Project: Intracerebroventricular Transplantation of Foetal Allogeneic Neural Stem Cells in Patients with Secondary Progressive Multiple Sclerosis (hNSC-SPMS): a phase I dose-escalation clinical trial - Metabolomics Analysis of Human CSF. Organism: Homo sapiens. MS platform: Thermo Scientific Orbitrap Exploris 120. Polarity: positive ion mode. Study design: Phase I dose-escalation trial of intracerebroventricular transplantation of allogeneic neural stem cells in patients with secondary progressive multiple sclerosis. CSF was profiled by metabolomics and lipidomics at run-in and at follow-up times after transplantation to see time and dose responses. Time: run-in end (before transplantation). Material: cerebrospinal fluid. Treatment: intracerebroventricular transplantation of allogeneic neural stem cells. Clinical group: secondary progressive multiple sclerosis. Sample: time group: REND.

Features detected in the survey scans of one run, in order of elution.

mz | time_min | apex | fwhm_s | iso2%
147.0309 | 1.78 | 6.2e4 | 5 | -
112.5197 | 1.78 | 5.6e4 | 2 | -
144.1020 | 1.78 | 5.0e4 | 4 | -
291.1414 | 1.78 | 2.4e5 | 1 | -
192.9762 | 1.78 | 1.5e5 | 32 | -
880.4355 | 1.78 | 1.2e5 | 1 | -
172.1332 | 1.78 | 1.1e5 | 1 | -
83.0605 | 1.78 | 6.9e4 | 2 | -
229.1045 | 1.78 | 6.6e4 | 1 | -
227.9828 | 1.78 | 6.6e4 | 9 | -
105.9538 | 1.78 | 5.3e4 | 3 | -
158.9860 | 1.78 | 5.3e4 | 5 | -
171.1128 | 1.78 | 5.2e4 | 2 | -
145.0353 | 1.78 | 5.1e4 | 10 | -
328.2331 | 1.79 | 5.5e5 | 1 | -
195.1128 | 1.79 | 5.3e5 | 1 | -
215.0889 | 1.79 | 2.1e5 | 3 | -
115.9643 | 1.79 | 1.3e5 | 53 | -
115.0755 | 1.79 | 7.1e4 | 2 | -
117.9597 | 1.79 | 6.0e4 | 9 | -
157.9885 | 1.79 | 5.7e4 | 5 | -
169.0859 | 1.79 | 5.5e4 | 21 | -
158.0964 | 1.79 | 4.2e5 | 1 | -
154.9903 | 1.79 | 4.0e5 | 6 | -
193.0947 | 1.79 | 2.0e5 | 1 | -
319.1364 | 1.79 | 1.6e5 | 1 | -
187.0965 | 1.79 | 5.2e4 | 5 | -
227.1251 | 1.79 | 5.0e4 | 2 | -
150.0142 | 1.79 | 4.4e4 | 10 | -
327.2014 | 1.79 | 7.9e5 | 1 | -
303.9993 | 1.79 | 1.4e5 | 1 | -
154.0863 | 1.79 | 5.8e4 | 2 | -
169.0347 | 1.79 | 5.5e4 | 1 | -
411.0937 | 1.79 | 4.5e4 | 5 | -
141.0911 | 1.79 | 4.5e4 | 9 | -
183.0991 | 1.80 | 3.8e5 | 1 | -
246.1700 | 1.80 | 3.3e5 | 1 | -
225.1097 | 1.80 | 2.0e5 | 2 | -
110.5219 | 1.80 | 1.8e5 | 4 | -
201.1097 | 1.80 | 1.6e5 | 1 | -
143.1068 | 1.80 | 1.3e5 | 1 | -
172.0403 | 1.80 | 1.2e5 | 2 | -
150.1278 | 1.80 | 1.1e5 | 1 | -
135.1017 | 1.80 | 9.8e4 | 1 | -
160.0968 | 1.80 | 6.0e4 | 2 | -
273.1308 | 1.80 | 5.1e4 | 1 | -
393.2096 | 1.80 | 6.7e5 | 1 | -
158.1176 | 1.80 | 2.0e5 | 2 | -
199.0940 | 1.80 | 2.0e5 | 1 | -
208.0944 | 1.80 | 7.5e4 | 2 | -
254.1598 | 1.80 | 6.3e4 | 3 | -
175.0965 | 1.81 | 9.0e4 | 1 | -
952.9749 | 1.81 | 7.3e4 | 1 | -
170.4693 | 1.81 | 5.4e4 | 3 | -
112.5196 | 1.81 | 4.8e4 | 2 | -
891.5805 | 1.81 | 7.6e5 | 1 | -
891.3801 | 1.81 | 5.1e5 | 1 | -
786.8655 | 1.81 | 4.1e5 | 1 | -
891.3139 | 1.81 | 3.4e5 | 1 | -
834.7947 | 1.81 | 2.9e5 | 1 | -
954.1927 | 1.81 | 2.7e5 | 1 | -
890.7135 | 1.81 | 2.7e5 | 1 | -
956.2624 | 1.81 | 2.5e5 | 1 | -
836.9813 | 1.81 | 2.4e5 | 1 | -
953.8341 | 1.81 | 2.4e5 | 1 | -
834.9203 | 1.81 | 2.4e5 | 1 | -
834.8576 | 1.81 | 2.2e5 | 1 | -
892.4459 | 1.81 | 2.1e5 | 1 | -
743.0397 | 1.81 | 2.1e5 | 2 | -
892.5135 | 1.81 | 2.1e5 | 1 | -
892.9131 | 1.81 | 1.9e5 | 1 | -
892.9793 | 1.81 | 1.8e5 | 1 | -
836.7311 | 1.81 | 1.8e5 | 1 | -
956.3347 | 1.81 | 1.7e5 | 1 | -
890.8476 | 1.81 | 1.5e5 | 1 | -
835.1705 | 1.81 | 1.4e5 | 1 | -
90.0084 | 1.81 | 1.2e5 | 3 | -
786.1019 | 1.81 | 1.0e5 | 2 | -
957.4781 | 1.81 | 8.3e4 | 1 | -
253.1646 | 1.82 | 6.3e5 | 1 | -
957.4062 | 1.82 | 9.8e4 | 1 | -
837.8558 | 1.82 | 9.3e4 | 1 | -
817.8492 | 1.82 | 9.0e4 | 1 | -
706.2910 | 1.82 | 7.2e4 | 1 | -
838.0445 | 1.82 | 4.8e4 | 1 | -
837.7951 | 1.82 | 8.9e4 | 1 | -
259.1151 | 1.83 | 4.6e5 | 1 | -
201.1097 | 1.83 | 3.1e5 | 1 | -
132.0445 | 1.83 | 2.7e5 | 1 | -
164.1434 | 1.83 | 1.0e5 | 1 | -
838.9181 | 1.83 | 8.0e4 | 1 | -
737.5091 | 1.83 | 7.1e4 | 1 | -
362.2225 | 1.83 | 2.6e5 | 1 | -
459.2567 | 1.83 | 2.3e5 | 2 | -
127.0755 | 1.83 | 1.8e5 | 1 | -
253.1409 | 1.83 | 1.6e5 | 3 | -
298.1861 | 1.83 | 1.0e5 | 1 | -
342.2123 | 1.83 | 7.7e4 | 1 | -
333.1521 | 1.84 | 6.5e5 | 1 | -
95.0606 | 1.84 | 4.0e5 | 2 | -
